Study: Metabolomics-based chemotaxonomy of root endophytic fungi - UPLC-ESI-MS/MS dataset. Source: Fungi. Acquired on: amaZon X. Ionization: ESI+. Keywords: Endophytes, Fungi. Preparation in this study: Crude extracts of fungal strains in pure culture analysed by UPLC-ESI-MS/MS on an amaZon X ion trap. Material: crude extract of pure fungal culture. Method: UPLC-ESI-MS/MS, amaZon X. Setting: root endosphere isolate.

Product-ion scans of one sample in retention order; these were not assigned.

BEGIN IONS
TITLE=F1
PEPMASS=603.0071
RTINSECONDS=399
313.0305 999
314.0275 162
408.9799 147
507.0358 235
END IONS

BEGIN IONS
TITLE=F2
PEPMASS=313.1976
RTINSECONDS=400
107.0220 196
119.0526 145
155.8968 131
190.9447 999
194.9280 579
198.0290 176
200.0217 152
212.0838 238
216.8969 139
225.9926 331
227.1466 116
231.8969 429
241.1468 109
251.0028 462
255.9753 340
266.2423 104
268.0838 235
270.0717 266
275.0524 339
276.0221 112
277.1786 176
285.0532 196
286.1783 310
293.0005 843
294.1182 674
295.0510 454
296.0888 207
296.3407 195
END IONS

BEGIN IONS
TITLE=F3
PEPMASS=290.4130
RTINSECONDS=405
123.0777 159
151.0373 53
162.9331 38
167.0689 73
168.9823 40
180.9978 74
187.1151 78
193.0076 149
194.9316 129
204.9754 94
215.0535 119
216.0335 41
216.9329 68
220.9804 45
225.0562 53
227.0676 61
228.9961 71
231.0263 40
232.9949 351
243.0404 589
244.0671 45
246.9877 999
248.0353 107
253.0118 86
255.0190 46
271.0584 594
272.0666 118
273.0150 297
END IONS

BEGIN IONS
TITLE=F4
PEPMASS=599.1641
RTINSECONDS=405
221.0285 76
289.0099 31
291.0463 89
307.1777 52
308.0986 33
308.9291 59
311.0114 999
311.9946 150
312.9787 60
360.9395 46
389.0646 30
413.1486 43
430.1848 39
430.7529 50
431.1069 172
432.1293 45
483.0929 183
484.0035 61
563.1106 79
580.1216 83
581.0475 184
581.9757 43
END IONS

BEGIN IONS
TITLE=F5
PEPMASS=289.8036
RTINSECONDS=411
121.0918 58
166.9915 77
181.0499 85
189.9588 49
192.9244 80
195.0034 88
200.9947 72
205.0333 324
213.0211 60
215.0107 145
217.0310 114
217.9906 57
221.0237 52
225.1159 145
229.0258 95
232.9890 611
233.8484 49
243.0676 483
244.0203 161
245.0600 135
246.9636 999
248.0379 164
253.8742 63
255.0420 68
270.0446 55
271.0265 632
271.9918 196
272.9479 138
END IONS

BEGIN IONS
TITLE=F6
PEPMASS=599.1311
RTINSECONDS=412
220.9849 133
249.0819 78
261.0886 54
273.1131 77
291.0728 201
389.1105 87
413.0913 204
414.0895 56
429.1197 526
430.1515 118
431.1481 226
432.0745 60
439.0476 90
441.0775 131
457.0188 94
481.0450 238
482.0773 73
483.0619 154
484.0407 70
499.0696 164
561.0737 64
562.1914 53
563.0967 194
564.1572 60
579.1031 509
580.1267 262
581.0759 999
582.0474 314
END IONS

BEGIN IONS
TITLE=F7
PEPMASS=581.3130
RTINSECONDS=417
273.0246 57
352.9834 71
371.1702 37
389.0849 82
423.1154 227
424.0913 91
441.1047 181
442.0625 49
465.1013 73
465.9972 33
467.0645 110
483.0854 116
485.0276 36
493.1139 98
494.0949 37
511.0590 192
512.0733 68
537.1494 74
539.1760 36
545.1401 58
562.1493 48
563.0775 999
564.0722 271
END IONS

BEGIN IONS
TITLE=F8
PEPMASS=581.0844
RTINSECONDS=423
255.0905 43
273.0872 63
275.0767 48
353.0222 61
371.1268 128
389.1756 70
397.0515 47
413.1406 42
423.1172 211
424.1111 49
441.1219 103
442.1158 42
449.0893 59
465.1011 264
466.1597 77
467.0740 466
468.1028 122
483.0972 392
484.0650 86
491.0482 42
493.1137 70
509.1078 56
511.1372 144
545.1740 54
561.1229 139
562.0970 59
563.1138 999
564.0798 268
END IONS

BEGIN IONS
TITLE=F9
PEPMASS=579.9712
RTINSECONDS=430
255.0531 41
353.0667 70
369.1111 120
370.1003 37
371.0605 69
387.0822 119
395.1548 70
423.0779 133
424.1398 52
441.0549 87
465.1364 75
467.0620 116
474.0950 39
483.1274 57
491.0912 199
492.0427 82
493.1100 80
509.0533 363
510.0407 122
511.0427 55
519.0433 101
520.0695 58
543.0714 145
544.0616 49
545.1407 41
561.1048 999
562.0728 313
563.0841 327
END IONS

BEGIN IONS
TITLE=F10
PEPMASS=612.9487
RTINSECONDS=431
285.0799 636
286.0176 209
287.0685 235
305.0707 182
427.0941 100
437.1365 128
443.0756 218
445.1922 120
453.1093 349
454.0362 130
455.0429 996
456.0447 245
495.0005 84
497.0947 81
513.0664 148
515.0867 83
525.1200 324
526.1434 108
551.2253 114
569.0812 999
570.0472 277
577.0676 367
578.1204 114
579.1923 102
593.0587 968
594.0280 539
595.0370 790
596.0839 185
END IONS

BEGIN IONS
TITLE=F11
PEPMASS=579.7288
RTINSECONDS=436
247.0164 96
273.0797 123
289.0806 196
291.0684 211
353.0015 140
369.1141 220
371.1133 98
387.1217 121
395.1107 102
411.0595 121
423.0565 275
439.0489 110
441.1107 162
465.0966 210
467.0851 153
481.0436 109
483.1161 119
493.0486 171
509.0940 330
510.1560 105
511.0756 114
519.0608 99
543.0897 93
545.1038 177
560.1219 137
561.0789 999
562.0651 219
563.0974 660
END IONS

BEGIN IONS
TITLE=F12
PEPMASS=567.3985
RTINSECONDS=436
345.1143 36
355.1480 85
373.0859 263
374.1253 32
391.1012 50
405.0497 56
409.0506 39
433.0359 71
451.0552 77
452.0780 38
453.1312 34
469.0453 48
471.1060 37
485.0977 31
489.0771 43
503.2251 77
504.1272 46
505.0413 38
513.0485 48
521.0840 74
523.0976 48
524.1405 34
531.1272 214
532.1283 79
533.1521 33
549.1224 999
550.0781 381
551.1688 72
END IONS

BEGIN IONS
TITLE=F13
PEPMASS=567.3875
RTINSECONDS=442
345.0662 48
355.2003 97
363.0581 38
373.1623 404
374.1668 106
397.0547 35
399.0865 52
407.1140 47
409.0615 76
423.1068 39
424.0233 41
451.1913 51
452.0847 46
457.2334 41
489.0864 43
503.1718 69
504.1303 54
509.1605 46
513.1296 94
521.1407 99
523.1876 70
531.0658 190
532.1165 82
533.1756 51
548.1008 276
549.1198 999
550.1112 331
551.0978 83
END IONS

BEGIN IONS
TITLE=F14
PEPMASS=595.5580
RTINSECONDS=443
273.0698 63
287.0210 90
288.0492 42
291.0408 136
305.1526 66
365.1720 63
371.0661 60
381.1531 207
382.1948 96
383.1296 75
392.0735 53
399.1479 83
409.0901 341
410.1804 70
427.1247 782
428.1524 196
497.0411 46
531.0624 38
549.0522 496
550.0324 115
551.0118 51
559.0485 67
560.0754 83
561.0007 60
575.9930 113
577.0541 999
578.0815 406
579.0869 125
END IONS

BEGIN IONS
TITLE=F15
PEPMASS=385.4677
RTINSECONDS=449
199.1658 32
203.1334 40
213.1210 39
215.0984 54
231.0867 40
241.2332 37
309.1577 49
321.2234 47
337.2184 74
339.1819 78
340.1619 41
349.1763 175
350.1987 53
367.2030 999
368.1503 150
369.2268 43
END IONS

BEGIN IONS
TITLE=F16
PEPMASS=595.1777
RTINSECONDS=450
287.0529 48
291.0602 121
303.0771 42
304.0675 37
305.0194 178
327.0087 37
385.0956 75
386.1364 39
391.0321 54
399.1829 42
403.1135 115
408.0832 52
409.1050 398
410.0948 69
425.0529 87
426.1315 228
427.1215 999
428.1122 240
455.0996 40
497.0701 55
510.9882 47
559.0848 138
560.1486 59
575.1638 55
576.0834 190
577.0567 715
578.0614 254
579.1230 51
END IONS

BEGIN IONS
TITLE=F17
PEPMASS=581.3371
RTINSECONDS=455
193.0135 31
219.1063 35
245.1267 34
272.9808 35
291.0881 108
369.2185 35
371.0616 72
395.1446 179
396.0989 73
413.1326 343
414.1877 34
483.0690 37
545.1138 100
546.0544 54
563.0942 999
564.0984 306
END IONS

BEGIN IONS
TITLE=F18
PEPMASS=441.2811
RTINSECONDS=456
163.1581 82
189.1132 42
211.0616 122
213.1026 59
219.0556 51
225.0814 66
245.0971 55
249.1076 86
263.1805 77
265.2237 66
267.0997 168
283.1692 41
285.2092 71
291.1813 41
303.1013 45
312.1696 45
313.1520 47
317.0752 99
318.1554 50
345.2296 59
369.1830 70
387.2209 999
388.2047 152
405.2373 321
406.1276 81
421.1560 62
422.0919 66
423.1844 170
END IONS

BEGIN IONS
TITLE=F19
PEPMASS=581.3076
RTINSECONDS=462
249.0880 32
273.0564 53
291.0274 97
351.0947 32
371.1417 73
387.1198 44
395.1164 159
413.1312 340
414.1188 64
423.0472 40
483.0885 46
493.0492 46
511.0563 37
544.0490 36
545.1512 103
562.1259 71
563.0993 999
564.1027 277
END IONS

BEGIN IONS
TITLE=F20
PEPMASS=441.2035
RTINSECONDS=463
253.0996 89
263.1250 97
265.1085 132
271.0854 142
281.1243 151
283.2429 89
291.0781 121
293.1712 124
297.1190 87
299.1644 94
305.1401 114
317.1195 182
319.1297 261
335.0922 109
345.2010 126
361.1782 127
363.0952 93
369.1858 122
387.2073 676
388.2541 103
403.1999 331
404.2206 103
405.2395 999
406.2026 238
421.2050 715
422.1740 314
423.2274 752
424.2135 162
END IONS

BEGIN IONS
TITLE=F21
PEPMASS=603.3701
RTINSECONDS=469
269.0611 56
313.0315 943
314.0182 153
349.1663 48
391.1155 80
393.1252 148
394.0771 53
435.0880 308
436.1308 77
453.1401 56
515.1954 85
542.1501 34
559.1172 999
560.0687 241
561.0581 46
583.9871 31
585.1211 90
END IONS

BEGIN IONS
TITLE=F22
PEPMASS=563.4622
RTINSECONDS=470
325.0851 42
327.1169 46
339.0597 58
349.0970 52
353.0754 30
367.1524 132
368.1430 36
369.1319 42
377.1364 250
378.1840 52
395.1290 999
396.1657 231
413.1178 187
414.1652 38
517.0701 38
535.1272 53
545.1405 224
546.0948 71
END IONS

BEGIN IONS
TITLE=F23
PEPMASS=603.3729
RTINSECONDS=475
269.0833 55
313.0465 748
314.0116 137
391.1251 119
392.3346 45
393.1602 82
435.1048 883
436.0820 194
437.0016 31
453.2287 82
515.2299 102
540.9731 80
559.1397 999
560.1504 275
561.1598 74
567.0723 88
585.0166 219
585.9323 68
587.0092 44
601.3344 34
END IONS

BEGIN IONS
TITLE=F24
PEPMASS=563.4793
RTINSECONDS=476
203.0405 56
273.0723 168
309.1209 47
339.0697 48
353.1072 55
354.0857 56
367.1221 84
371.1416 340
372.0730 62
377.0700 217
378.1001 94
395.1272 999
396.1204 270
397.0302 44
413.1133 203
422.9936 58
465.1334 46
467.0333 48
475.1419 49
493.0984 68
501.1336 57
517.0273 45
527.0834 44
529.0951 57
544.1284 58
545.0942 438
546.0643 235
547.0308 220
END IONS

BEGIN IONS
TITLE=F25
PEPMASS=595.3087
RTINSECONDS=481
259.0350 64
271.0953 62
287.0404 131
288.0743 74
291.0199 129
305.0385 145
367.1006 70
371.0751 71
381.1411 140
382.1488 96
399.0905 115
409.1604 145
427.0882 319
441.0926 102
455.0743 170
467.0765 120
468.0557 74
495.0360 59
545.1464 58
549.0771 64
559.1396 210
560.1080 97
563.1121 615
564.0558 160
576.1141 93
577.0709 999
578.0602 778
579.0920 175
END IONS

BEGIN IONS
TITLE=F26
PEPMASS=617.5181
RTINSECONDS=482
291.0909 152
292.0879 124
313.0680 71
326.9928 226
405.0739 81
407.0459 183
409.0479 79
410.1233 113
411.1488 602
412.1509 192
449.1450 125
521.0558 82
529.1458 113
544.9810 78
545.2377 102
555.0943 148
570.0995 62
571.0438 71
573.0891 999
574.0442 126
575.0873 97
589.0914 293
590.0620 118
598.0441 162
599.0637 604
599.3787 98
600.0562 280
601.0465 256
END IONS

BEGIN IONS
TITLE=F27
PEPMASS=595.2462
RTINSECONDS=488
287.0922 105
291.0553 112
305.0200 85
366.9504 43
371.1193 120
381.1528 69
383.1738 48
386.0705 47
399.0916 143
409.1155 183
410.1121 83
427.1067 157
428.1937 74
437.0537 101
455.0596 196
456.0571 69
497.1439 56
549.1368 75
553.0535 43
559.0502 234
560.0787 80
563.1143 99
564.1339 69
576.0344 169
576.5206 48
577.0603 999
578.0614 613
579.0195 161
END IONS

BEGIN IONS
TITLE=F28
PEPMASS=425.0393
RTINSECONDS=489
172.9960 101
197.1316 116
211.0826 155
225.0631 109
259.1226 108
269.0850 117
271.1179 117
281.1606 152
283.1229 269
285.1967 549
293.1158 124
295.1918 124
307.1270 109
309.1474 103
313.2750 113
325.1228 187
327.1709 121
335.2236 145
337.0908 198
353.2404 105
365.1817 132
387.1617 175
389.1788 166
395.1733 279
405.2387 999
406.1349 271
407.2040 996
408.2504 256
END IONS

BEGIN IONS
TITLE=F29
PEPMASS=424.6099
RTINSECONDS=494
223.2099 127
265.1032 106
269.0563 103
277.1324 237
291.1632 75
295.1037 612
299.1022 119
309.1786 82
311.1585 85
319.1414 74
335.1128 90
337.2240 77
347.1333 89
348.2513 67
351.1018 449
352.0695 71
353.1976 65
365.1836 65
369.0879 364
370.1060 87
387.2860 104
389.2088 69
395.2306 130
404.2638 138
405.1905 999
406.1941 264
407.2196 235
408.1483 71
END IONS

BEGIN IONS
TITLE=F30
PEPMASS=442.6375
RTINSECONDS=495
209.0773 40
213.1154 56
243.0864 43
259.0757 43
261.1137 45
263.0150 49
265.1223 53
267.2358 78
269.1837 90
281.1057 100
283.1523 132
285.1385 58
307.1552 64
311.1540 61
325.1931 59
335.1530 55
353.1500 50
383.1380 46
387.1673 79
393.2432 44
395.2297 114
405.2342 405
406.2155 126
407.2259 129
411.2220 68
423.2309 999
424.2042 311
425.2670 199
END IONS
